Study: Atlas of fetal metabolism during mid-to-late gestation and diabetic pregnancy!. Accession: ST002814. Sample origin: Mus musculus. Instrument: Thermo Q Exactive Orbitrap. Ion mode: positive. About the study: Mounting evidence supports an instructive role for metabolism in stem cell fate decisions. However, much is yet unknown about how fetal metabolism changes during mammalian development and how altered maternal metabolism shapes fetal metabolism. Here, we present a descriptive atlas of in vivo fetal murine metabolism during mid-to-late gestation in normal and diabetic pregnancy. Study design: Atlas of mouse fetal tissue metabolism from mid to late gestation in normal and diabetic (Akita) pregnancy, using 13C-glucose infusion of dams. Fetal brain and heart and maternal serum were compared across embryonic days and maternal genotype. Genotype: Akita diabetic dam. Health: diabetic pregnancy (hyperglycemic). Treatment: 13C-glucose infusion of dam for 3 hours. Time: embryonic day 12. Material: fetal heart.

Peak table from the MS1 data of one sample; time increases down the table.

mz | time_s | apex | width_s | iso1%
352.920 | 1280 | 3.8e3 | 52 | -
463.147 | 1280 | 3.6e3 | 42 | -
150.027 | 1280 | 3.6e3 | 49 | -
334.873 | 1280 | 3.6e3 | 31 | -
275.941 | 1284 | 5.9e3 | 296 | -
211.952 | 1284 | 3.7e3 | 101 | -
195.983 | 1287 | 4.6e4 | 332 | -
212.175 | 1287 | 2.3e4 | 87 | -
212.118 | 1287 | 5.6e3 | 28 | -
237.981 | 1287 | 3.8e3 | 118 | -
114.055 | 1291 | 6.0e3 | 357 | -
347.981 | 1291 | 5.4e3 | 167 | -
188.092 | 1291 | 4.2e3 | 115 | -
125.020 | 1291 | 4.1e3 | 38 | -
139.076 | 1291 | 3.7e3 | 59 | -
212.129 | 1297 | 3.1e4 | 66 | -
212.064 | 1297 | 2.5e4 | 80 | -
120.024 | 1297 | 1.9e4 | 350 | -
155.990 | 1297 | 8.0e3 | 317 | -
142.052 | 1297 | 7.3e3 | 332 | -
212.069 | 1297 | 5.5e3 | 45 | -
79.030 | 1297 | 4.8e3 | 80 | -
119.040 | 1301 | 1.1e5 | 339 | -
197.017 | 1301 | 9.4e4 | 325 | -
199.996 | 1301 | 2.4e4 | 318 | -
247.983 | 1301 | 2.1e4 | 288 | -
419.915 | 1301 | 1.1e4 | 281 | -
375.925 | 1301 | 1.1e4 | 288 | -
294.056 | 1301 | 5.4e3 | 303 | -
238.180 | 1301 | 3.9e3 | 42 | -
178.969 | 1305 | 1.8e4 | 314 | -
219.971 | 1305 | 1.6e4 | 285 | -
218.984 | 1305 | 1.6e4 | 321 | -
403.938 | 1305 | 9.6e3 | 299 | -
297.948 | 1305 | 8.4e3 | 296 | -
304.987 | 1305 | 8.2e3 | 278 | -
254.064 | 1305 | 5.8e3 | 253 | -
188.024 | 1305 | 4.8e3 | 63 | -
445.055 | 1305 | 4.8e3 | 108 | -
281.921 | 1305 | 4.2e3 | 80 | -
